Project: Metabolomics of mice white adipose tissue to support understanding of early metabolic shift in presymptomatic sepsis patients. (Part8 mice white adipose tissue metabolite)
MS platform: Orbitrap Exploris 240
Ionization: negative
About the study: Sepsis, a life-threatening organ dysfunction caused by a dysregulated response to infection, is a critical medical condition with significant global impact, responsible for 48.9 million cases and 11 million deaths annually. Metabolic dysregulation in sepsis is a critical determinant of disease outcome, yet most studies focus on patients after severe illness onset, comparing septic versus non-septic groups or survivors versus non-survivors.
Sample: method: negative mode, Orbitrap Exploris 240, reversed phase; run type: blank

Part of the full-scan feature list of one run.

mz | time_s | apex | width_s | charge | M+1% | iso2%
193.997 | 778 | 3.8e4 | 7 | - | - | -
598.854 | 778 | 3.7e4 | 9 | - | - | -
165.894 | 778 | 3.4e4 | 27 | - | - | -
148.939 | 778 | 3.2e4 | 5 | - | - | -
544.818 | 778 | 4.9e4 | 45 | - | - | -
306.924 | 778 | 4.0e4 | 5 | - | - | -
321.872 | 778 | 3.9e4 | 20 | - | - | -
141.936 | 778 | 3.5e4 | 8 | - | - | -
294.880 | 778 | 3.4e4 | 34 | - | - | -
236.920 | 778 | 3.3e4 | 24 | - | - | -
102.934 | 779 | 7.7e4 | 11 | - | - | -
790.695 | 779 | 3.8e4 | 20 | - | - | -
188.888 | 780 | 4.1e4 | 35 | - | - | -
750.723 | 780 | 2.7e4 | 5 | - | - | -
204.974 | 780 | 3.1e4 | 9 | - | - | -
344.864 | 780 | 2.8e4 | 5 | - | - | -
452.923 | 780 | 2.7e4 | 9 | - | - | -
219.951 | 781 | 1.1e5 | 7 | - | - | -
766.052 | 781 | 4.4e4 | 3 | - | - | -
477.141 | 781 | 3.6e4 | 5 | - | - | -
217.859 | 781 | 2.5e4 | 4 | - | - | -
456.132 | 782 | 9.3e4 | 7 | - | - | -
480.811 | 782 | 4.3e4 | 80 | - | - | -
536.166 | 782 | 4.2e4 | 5 | - | - | -
224.909 | 782 | 3.2e4 | 5 | - | - | -
221.842 | 782 | 3.0e4 | 12 | - | - | -
321.889 | 782 | 2.9e4 | 7 | - | - | -
617.768 | 782 | 2.5e4 | 5 | - | - | -
778.710 | 782 | 3.8e4 | 9 | - | - | -
519.778 | 782 | 3.7e4 | 16 | - | - | -
117.000 | 782 | 3.0e4 | 9 | - | - | -
768.693 | 782 | 2.5e4 | 5 | - | - | -
860.678 | 783 | 5.4e4 | 30 | - | - | -
327.831 | 783 | 4.7e4 | 128 | - | - | -
248.922 | 783 | 3.5e4 | 32 | - | - | -
488.778 | 783 | 3.4e4 | 10 | - | - | -
432.182 | 783 | 2.7e4 | 5 | - | - | -
690.749 | 783 | 2.6e4 | 4 | - | - | -
130.939 | 783 | 2.6e4 | 17 | - | - | -
102.933 | 784 | 9.0e4 | 3 | - | - | -
86.947 | 784 | 3.9e4 | 8 | - | - | -
214.880 | 784 | 3.5e4 | 8 | - | - | -
487.170 | 784 | 3.0e4 | 3 | - | - | -
678.797 | 784 | 2.9e4 | 6 | - | - | -
276.896 | 784 | 4.5e4 | 14 | - | - | -
333.864 | 784 | 2.9e4 | 6 | - | - | -
181.977 | 784 | 2.8e4 | 7 | - | - | -
230.905 | 785 | 2.9e4 | 11 | - | - | -
99.962 | 785 | 2.5e4 | 5 | - | - | -
312.836 | 786 | 6.1e4 | 7 | - | - | -
89.941 | 786 | 4.3e4 | 59 | - | - | -
372.901 | 786 | 3.6e4 | 20 | - | - | -
306.908 | 786 | 3.3e4 | 8 | - | - | -
256.868 | 786 | 3.2e4 | 20 | - | - | -
199.851 | 786 | 3.2e4 | 10 | - | - | -
407.879 | 786 | 3.0e4 | 13 | - | - | -
342.825 | 786 | 3.0e4 | 23 | - | - | -
219.951 | 786 | 1.1e5 | 7 | - | - | -
257.920 | 786 | 5.4e4 | 90 | - | - | -
557.813 | 786 | 3.5e4 | 5 | - | - | -
147.935 | 786 | 3.4e4 | 13 | - | - | -
136.892 | 786 | 3.4e4 | 6 | - | - | -
220.945 | 786 | 3.3e4 | 11 | - | - | -
171.947 | 786 | 2.9e4 | 5 | - | - | -
235.827 | 786 | 2.9e4 | 5 | - | - | -
102.934 | 787 | 8.5e4 | 4 | - | - | -
147.942 | 787 | 3.4e4 | 27 | - | - | -
123.911 | 787 | 2.9e4 | 34 | - | - | -
482.811 | 787 | 2.5e4 | 12 | - | - | -
350.858 | 788 | 3.9e4 | 9 | - | - | -
181.907 | 788 | 3.8e4 | 43 | - | - | -
225.798 | 788 | 3.8e4 | 6 | - | - | -
348.839 | 788 | 3.0e4 | 18 | - | - | -
256.921 | 788 | 2.8e4 | 13 | - | - | -
556.720 | 788 | 2.8e4 | 9 | - | - | -
330.827 | 788 | 2.8e4 | 3 | - | - | -
250.884 | 788 | 4.1e4 | 23 | - | - | -
355.850 | 788 | 3.1e4 | 5 | - | - | -
260.981 | 788 | 3.1e4 | 8 | - | - | -
217.859 | 788 | 2.7e4 | 9 | - | - | -
212.921 | 789 | 5.9e4 | 19 | - | - | -
219.845 | 789 | 4.7e4 | 102 | - | - | -
218.952 | 789 | 3.3e4 | 13 | - | - | -
208.977 | 789 | 2.9e4 | 7 | - | - | -
223.951 | 790 | 4.8e4 | 60 | - | - | -
474.781 | 790 | 3.9e4 | 30 | - | - | -
343.893 | 790 | 3.8e4 | 16 | - | - | -
576.863 | 790 | 3.6e4 | 24 | - | - | -
197.924 | 790 | 2.7e4 | 11 | - | - | -
321.889 | 790 | 2.5e4 | 9 | - | - | -
302.874 | 790 | 3.7e4 | 32 | - | - | -
117.000 | 790 | 3.4e4 | 3 | - | - | -
306.860 | 790 | 2.9e4 | 4 | - | - | -
221.842 | 791 | 3.7e4 | 7 | - | - | -
398.887 | 791 | 3.5e4 | 24 | - | - | -
155.897 | 791 | 3.3e4 | 7 | - | - | -
246.908 | 791 | 3.2e4 | 10 | - | - | -
189.940 | 791 | 3.1e4 | 41 | - | - | -
203.074 | 791 | 3.0e4 | 14 | - | - | -
168.836 | 791 | 2.7e4 | 5 | - | - | -
218.868 | 791 | 2.5e4 | 7 | - | - | -
176.949 | 791 | 3.8e4 | 21 | - | - | -
101.981 | 791 | 3.7e4 | 8 | - | - | -
236.880 | 791 | 3.5e4 | 4 | - | - | -
507.875 | 791 | 3.4e4 | 9 | - | - | -
262.858 | 791 | 2.8e4 | 11 | - | - | -
100.953 | 791 | 2.5e4 | 11 | - | - | -
403.850 | 791 | 2.5e4 | 5 | - | - | -
219.951 | 792 | 1.0e5 | 3 | - | - | -
102.934 | 792 | 7.5e4 | 9 | - | - | -
237.873 | 792 | 4.8e4 | 32 | - | - | -
756.742 | 792 | 3.5e4 | 16 | - | - | -
338.830 | 792 | 2.6e4 | 4 | - | - | -
305.861 | 793 | 4.8e4 | 17 | - | - | -
365.884 | 793 | 4.3e4 | 46 | - | - | -
244.884 | 793 | 3.5e4 | 7 | - | - | -
541.825 | 793 | 3.4e4 | 8 | - | - | -
690.750 | 793 | 3.4e4 | 7 | - | - | -
426.104 | 793 | 3.4e4 | 14 | - | - | -
535.807 | 793 | 3.0e4 | 10 | - | - | -
319.890 | 793 | 4.4e4 | 11 | - | - | -
384.935 | 793 | 4.3e4 | 32 | - | - | -
384.874 | 793 | 4.2e4 | 31 | - | - | -
178.904 | 793 | 3.5e4 | 14 | - | - | -
321.872 | 793 | 3.1e4 | 7 | - | - | -
187.873 | 793 | 3.1e4 | 9 | - | - | -
75.009 | 793 | 2.6e4 | 4 | - | - | -
606.788 | 794 | 3.5e4 | 13 | - | - | -
617.767 | 794 | 3.5e4 | 5 | - | - | -
141.936 | 794 | 3.4e4 | 11 | - | - | -
191.946 | 794 | 2.6e4 | 7 | - | - | -
517.779 | 795 | 4.3e4 | 44 | - | - | -
454.135 | 795 | 3.5e4 | 6 | - | - | -
235.827 | 795 | 3.5e4 | 4 | - | - | -
452.923 | 795 | 2.9e4 | 5 | - | - | -
287.939 | 795 | 2.8e4 | 4 | - | - | -
114.949 | 796 | 4.4e4 | 32 | - | - | -
142.929 | 796 | 4.3e4 | 33 | - | - | -
372.901 | 796 | 4.0e4 | 11 | - | - | -
199.851 | 796 | 3.7e4 | 9 | - | - | -
414.851 | 796 | 3.6e4 | 3 | - | - | -
202.929 | 796 | 3.5e4 | 20 | - | - | -
222.841 | 796 | 3.3e4 | 11 | - | - | -
749.687 | 796 | 3.2e4 | 8 | - | - | -
176.875 | 796 | 3.0e4 | 4 | - | - | -
611.718 | 796 | 2.7e4 | 6 | - | - | -
151.884 | 797 | 5.0e4 | 18 | - | - | -
325.907 | 797 | 3.8e4 | 61 | - | - | -
594.837 | 797 | 2.9e4 | 4 | - | - | -
367.877 | 797 | 2.8e4 | 5 | - | - | -
766.695 | 797 | 2.8e4 | 6 | - | - | -
333.865 | 797 | 2.6e4 | 10 | - | - | -
102.934 | 797 | 7.4e4 | 3 | - | - | -
294.880 | 797 | 3.5e4 | 7 | - | - | -
306.925 | 797 | 3.1e4 | 16 | - | - | -
748.724 | 797 | 3.1e4 | 5 | - | - | -
101.981 | 797 | 3.0e4 | 9 | - | - | -
199.894 | 797 | 2.5e4 | 9 | - | - | -
195.855 | 797 | 2.5e4 | 5 | - | - | -
624.708 | 798 | 3.2e4 | 17 | - | - | -
256.868 | 798 | 3.0e4 | 3 | - | - | -
418.847 | 798 | 2.8e4 | 10 | - | - | -
208.977 | 799 | 3.9e4 | 14 | - | - | -
186.934 | 799 | 3.8e4 | 45 | - | - | -
327.906 | 799 | 3.2e4 | 7 | - | - | -
678.796 | 799 | 3.1e4 | 19 | - | - | -
147.942 | 799 | 2.7e4 | 5 | - | - | -
526.774 | 799 | 2.6e4 | 10 | - | - | -
462.878 | 799 | 5.5e4 | 11 | - | - | -
519.778 | 799 | 4.2e4 | 24 | - | - | -
417.849 | 799 | 4.1e4 | 36 | - | - | -
166.994 | 799 | 3.9e4 | 79 | - | - | -
117.000 | 799 | 3.3e4 | 6 | - | - | -
201.866 | 799 | 2.7e4 | 13 | - | - | -
292.883 | 799 | 2.6e4 | 5 | - | - | -
597.790 | 800 | 4.2e4 | 10 | - | - | -
306.908 | 800 | 3.0e4 | 7 | - | - | -
191.932 | 801 | 5.4e4 | 22 | - | - | -
463.890 | 801 | 4.3e4 | 14 | - | - | -
426.103 | 801 | 3.7e4 | 7 | - | - | -
488.808 | 801 | 3.0e4 | 7 | - | - | -
257.906 | 801 | 2.7e4 | 8 | - | - | -
174.952 | 801 | 2.6e4 | 5 | - | - | -
187.098 | 802 | 4.0e4 | 5 | - | - | -
218.952 | 802 | 3.9e4 | 14 | - | - | -
330.899 | 802 | 3.4e4 | 26 | - | - | -
538.826 | 802 | 3.0e4 | 7 | - | - | -
251.938 | 803 | 4.3e4 | 72 | - | - | -
216.870 | 803 | 4.2e4 | 67 | - | - | -
305.870 | 803 | 3.9e4 | 18 | - | - | -
260.902 | 803 | 3.8e4 | 42 | - | - | -
394.818 | 803 | 3.7e4 | 7 | - | - | -
117.000 | 803 | 3.0e4 | 3 | - | - | -
405.848 | 803 | 2.8e4 | 5 | - | - | -
556.721 | 803 | 2.7e4 | 9 | - | - | -
168.836 | 803 | 2.7e4 | 11 | - | - | -
224.909 | 804 | 4.4e4 | 7 | - | - | -
130.940 | 804 | 2.7e4 | 5 | - | - | -
293.179 | 804 | 2.5e4 | 4 | - | - | -
731.719 | 805 | 3.6e4 | 7 | - | - | -
404.954 | 805 | 3.6e4 | 9 | - | - | -
147.939 | 805 | 3.5e4 | 29 | - | - | -
228.897 | 805 | 3.3e4 | 22 | - | - | -
550.799 | 805 | 4.1e4 | 7 | - | - | -
860.678 | 805 | 3.9e4 | 56 | - | - | -
690.751 | 805 | 3.8e4 | 14 | - | - | -
246.908 | 805 | 2.7e4 | 11 | - | - | -
612.748 | 805 | 2.7e4 | 12 | - | - | -
235.827 | 806 | 4.0e4 | 11 | - | - | -
790.696 | 806 | 3.7e4 | 18 | - | - | -
128.871 | 806 | 3.5e4 | 11 | - | - | -
86.947 | 806 | 3.0e4 | 9 | - | - | -
202.929 | 807 | 4.3e4 | 20 | - | - | -
146.884 | 807 | 3.6e4 | 15 | - | - | -
222.841 | 807 | 3.6e4 | 14 | - | - | -
384.936 | 807 | 3.5e4 | 8 | - | - | -
292.883 | 807 | 3.4e4 | 17 | - | - | -
199.894 | 807 | 3.0e4 | 13 | - | - | -
266.896 | 807 | 5.1e4 | 32 | - | - | -
522.776 | 807 | 4.7e4 | 26 | - | - | -
188.888 | 807 | 4.2e4 | 40 | - | - | -
173.876 | 807 | 3.5e4 | 11 | - | - | -
437.814 | 807 | 3.4e4 | 25 | - | - | -
350.858 | 807 | 3.4e4 | 7 | - | - | -
199.851 | 807 | 3.2e4 | 16 | - | - | -
187.873 | 807 | 2.9e4 | 11 | - | - | -
343.893 | 807 | 2.9e4 | 7 | - | - | -
297.864 | 807 | 2.6e4 | 7 | - | - | -
187.947 | 807 | 2.5e4 | 3 | - | - | -
102.934 | 808 | 8.2e4 | 8 | - | - | -
346.863 | 808 | 5.4e4 | 66 | - | - | -
271.874 | 808 | 4.2e4 | 24 | - | - | -
172.893 | 808 | 3.0e4 | 7 | - | - | -
369.878 | 808 | 2.8e4 | 6 | - | - | -
536.211 | 808 | 2.5e4 | 10 | - | - | -
393.894 | 809 | 4.9e4 | 32 | - | - | -
162.934 | 809 | 4.2e4 | 37 | - | - | -
257.920 | 809 | 4.0e4 | 15 | - | - | -
464.803 | 809 | 3.6e4 | 23 | - | - | -
372.901 | 809 | 3.0e4 | 15 | - | - | -
135.895 | 809 | 2.9e4 | 6 | - | - | -
221.842 | 809 | 2.7e4 | 16 | - | - | -
201.867 | 809 | 3.2e4 | 5 | - | - | -
561.866 | 809 | 3.1e4 | 7 | - | - | -
134.988 | 809 | 3.0e4 | 15 | - | - | -
306.908 | 809 | 2.6e4 | 9 | - | - | -
270.971 | 810 | 4.7e4 | 102 | - | - | -
236.920 | 810 | 4.2e4 | 27 | - | - | -
155.897 | 810 | 3.0e4 | 11 | - | - | -
748.723 | 810 | 2.7e4 | 6 | - | - | -
321.889 | 810 | 2.6e4 | 5 | - | - | -
136.872 | 811 | 4.0e4 | 14 | - | - | -
203.074 | 811 | 3.2e4 | 18 | - | - | -
403.849 | 811 | 2.6e4 | 5 | - | - | -
348.839 | 811 | 3.6e4 | 5 | - | - | -
178.904 | 811 | 3.5e4 | 16 | - | - | -
250.884 | 811 | 3.0e4 | 5 | - | - | -
305.861 | 812 | 4.3e4 | 78 | - | - | -
285.853 | 812 | 3.6e4 | 43 | - | - | -
305.870 | 812 | 3.2e4 | 17 | - | - | -
294.880 | 812 | 2.9e4 | 12 | - | - | -
482.811 | 812 | 2.5e4 | 7 | - | - | -
102.934 | 813 | 8.0e4 | 5 | - | - | -
610.810 | 813 | 4.8e4 | 36 | - | - | -
507.876 | 813 | 3.9e4 | 26 | - | - | -
333.865 | 813 | 3.2e4 | 7 | - | - | -
355.849 | 813 | 2.9e4 | 3 | - | - | -
117.000 | 813 | 2.6e4 | 6 | - | - | -
328.891 | 813 | 4.3e4 | 28 | - | - | -
414.851 | 813 | 4.3e4 | 30 | - | - | -
468.817 | 813 | 4.2e4 | 72 | - | - | -
608.735 | 813 | 3.3e4 | 5 | - | - | -
488.808 | 813 | 2.8e4 | 8 | - | - | -
262.858 | 814 | 3.7e4 | 24 | - | - | -
624.708 | 814 | 3.3e4 | 10 | - | - | -
320.833 | 814 | 2.8e4 | 4 | - | - | -
497.850 | 815 | 5.1e4 | 122 | - | - | -
204.974 | 815 | 3.7e4 | 31 | - | - | -
538.801 | 815 | 3.2e4 | 9 | - | - | -
319.889 | 815 | 3.0e4 | 4 | - | - | -
212.921 | 816 | 6.7e4 | 16 | - | - | -
344.864 | 816 | 2.6e4 | 7 | - | - | -
325.907 | 816 | 3.6e4 | 5 | - | - | -
541.823 | 816 | 3.5e4 | 12 | - | - | -
209.928 | 816 | 2.9e4 | 20 | - | - | -
214.880 | 816 | 2.7e4 | 12 | - | - | -
214.926 | 816 | 2.7e4 | 6 | - | - | -
250.884 | 817 | 4.9e4 | 3 | - | - | -
284.878 | 817 | 4.3e4 | 15 | - | - | -
384.935 | 817 | 3.2e4 | 6 | - | - | -
100.953 | 818 | 3.9e4 | 23 | - | - | -
164.836 | 818 | 3.3e4 | 28 | - | - | -
237.959 | 818 | 3.2e4 | 8 | - | - | -
195.855 | 818 | 2.8e4 | 7 | - | - | -
173.876 | 818 | 3.3e4 | 4 | - | - | -
225.799 | 818 | 3.2e4 | 16 | - | - | -
172.894 | 818 | 3.2e4 | 6 | - | - | -
257.920 | 818 | 3.1e4 | 4 | - | - | -
259.872 | 818 | 3.1e4 | 11 | - | - | -
187.889 | 819 | 4.6e4 | 43 | - | - | -
193.997 | 819 | 3.2e4 | 20 | - | - | -
362.941 | 820 | 4.5e4 | 98 | - | - | -
330.899 | 820 | 4.0e4 | 12 | - | - | -
340.203 | 820 | 3.6e4 | 14 | - | - | -
101.981 | 820 | 3.2e4 | 12 | - | - | -
786.673 | 820 | 3.2e4 | 7 | - | - | -
217.859 | 820 | 2.8e4 | 7 | - | - | -
290.890 | 820 | 2.7e4 | 5 | - | - | -
488.778 | 820 | 2.7e4 | 10 | - | - | -
154.974 | 820 | 4.1e4 | 56 | - | - | -
318.798 | 820 | 3.6e4 | 34 | - | - | -
452.923 | 820 | 3.4e4 | 7 | - | - | -
187.947 | 820 | 2.9e4 | 14 | - | - | -
778.712 | 821 | 5.6e4 | 20 | - | - | -
463.891 | 821 | 3.9e4 | 16 | - | - | -
206.855 | 821 | 2.7e4 | 7 | - | - | -
660.824 | 822 | 4.8e4 | 84 | - | - | -
617.768 | 822 | 4.2e4 | 30 | - | - | -
187.098 | 822 | 3.6e4 | 8 | - | - | -
157.863 | 822 | 3.5e4 | 35 | - | - | -
355.849 | 822 | 3.2e4 | 5 | - | - | -
330.886 | 822 | 3.0e4 | 5 | - | - | -
306.925 | 822 | 4.6e4 | 24 | - | - | -
561.866 | 822 | 4.0e4 | 14 | - | - | -
576.862 | 822 | 3.6e4 | 12 | - | - | -
276.896 | 822 | 3.3e4 | 30 | - | - | -
398.887 | 822 | 2.7e4 | 8 | - | - | -
372.900 | 823 | 3.6e4 | 11 | - | - | -
348.839 | 823 | 3.4e4 | 10 | - | - | -
189.940 | 823 | 3.4e4 | 12 | - | - | -
407.879 | 823 | 3.3e4 | 3 | - | - | -
328.891 | 823 | 2.7e4 | 12 | - | - | -
256.921 | 823 | 2.5e4 | 9 | - | - | -
591.762 | 824 | 4.3e4 | 14 | - | - | -
550.800 | 824 | 3.9e4 | 25 | - | - | -
790.695 | 824 | 3.6e4 | 17 | - | - | -
118.993 | 824 | 3.6e4 | 23 | - | - | -
208.977 | 824 | 3.4e4 | 13 | - | - | -
433.872 | 824 | 3.1e4 | 4 | - | - | -
256.868 | 824 | 2.9e4 | 4 | - | - | -
462.878 | 824 | 5.8e4 | 12 | - | - | -
309.857 | 824 | 5.5e4 | 75 | - | - | -
450.843 | 824 | 3.2e4 | 5 | - | - | -
134.988 | 824 | 3.2e4 | 5 | - | - | -
474.781 | 824 | 3.0e4 | 11 | - | - | -
209.919 | 825 | 5.0e4 | 3 | - | - | -
748.724 | 825 | 4.2e4 | 10 | - | - | -
294.880 | 825 | 3.7e4 | 9 | - | - | -
306.908 | 825 | 3.1e4 | 11 | - | - | -
557.871 | 825 | 3.1e4 | 9 | - | - | -
220.945 | 825 | 2.8e4 | 6 | - | - | -
203.074 | 825 | 2.7e4 | 4 | - | - | -
130.984 | 826 | 3.6e4 | 12 | - | - | -
690.749 | 826 | 3.5e4 | 15 | - | - | -
495.792 | 826 | 2.9e4 | 7 | - | - | -
339.859 | 826 | 2.6e4 | 5 | - | - | -
367.877 | 826 | 2.6e4 | 9 | - | - | -
102.934 | 826 | 8.8e4 | 5 | - | - | -
259.872 | 826 | 5.4e4 | 14 | - | - | -
235.827 | 826 | 4.3e4 | 16 | - | - | -
482.811 | 826 | 3.1e4 | 14 | - | - | -
187.873 | 826 | 2.9e4 | 4 | - | - | -
191.937 | 826 | 2.8e4 | 3 | - | - | -
522.777 | 826 | 2.7e4 | 9 | - | - | -
385.163 | 827 | 2.7e4 | 7 | - | - | -
191.932 | 828 | 5.2e4 | 17 | - | - | -
224.909 | 828 | 3.9e4 | 22 | - | - | -
594.839 | 828 | 3.6e4 | 7 | - | - | -
404.954 | 828 | 3.3e4 | 8 | - | - | -
177.962 | 828 | 2.7e4 | 7 | - | - | -
187.936 | 828 | 2.5e4 | 5 | - | - | -
541.824 | 828 | 4.6e4 | 9 | - | - | -
624.707 | 828 | 4.2e4 | 22 | - | - | -
602.765 | 828 | 4.1e4 | 37 | - | - | -
350.858 | 828 | 4.0e4 | 13 | - | - | -
519.778 | 828 | 3.7e4 | 14 | - | - | -
219.869 | 828 | 2.5e4 | 5 | - | - | -
418.846 | 829 | 4.2e4 | 35 | - | - | -
556.720 | 829 | 4.2e4 | 10 | - | - | -
538.801 | 829 | 4.1e4 | 22 | - | - | -
117.000 | 829 | 3.6e4 | 7 | - | - | -
538.826 | 829 | 3.1e4 | 13 | - | - | -
579.812 | 829 | 3.0e4 | 6 | - | - | -
318.891 | 830 | 3.9e4 | 7 | - | - | -
208.977 | 830 | 3.8e4 | 7 | - | - | -
488.779 | 830 | 3.6e4 | 7 | - | - | -
535.807 | 830 | 2.9e4 | 19 | - | - | -
195.904 | 830 | 2.6e4 | 5 | - | - | -
348.839 | 830 | 2.5e4 | 5 | - | - | -
318.798 | 830 | 3.9e4 | 7 | - | - | -
246.908 | 830 | 3.3e4 | 34 | - | - | -
598.855 | 830 | 3.1e4 | 4 | - | - | -
288.936 | 831 | 4.4e4 | 29 | - | - | -
203.074 | 831 | 4.2e4 | 3 | - | - | -
199.887 | 831 | 4.2e4 | 37 | - | - | -
141.936 | 831 | 3.9e4 | 53 | - | - | -
182.902 | 831 | 3.5e4 | 6 | - | - | -
333.865 | 831 | 3.3e4 | 6 | - | - | -
155.897 | 831 | 3.2e4 | 9 | - | - | -
191.946 | 832 | 3.1e4 | 7 | - | - | -
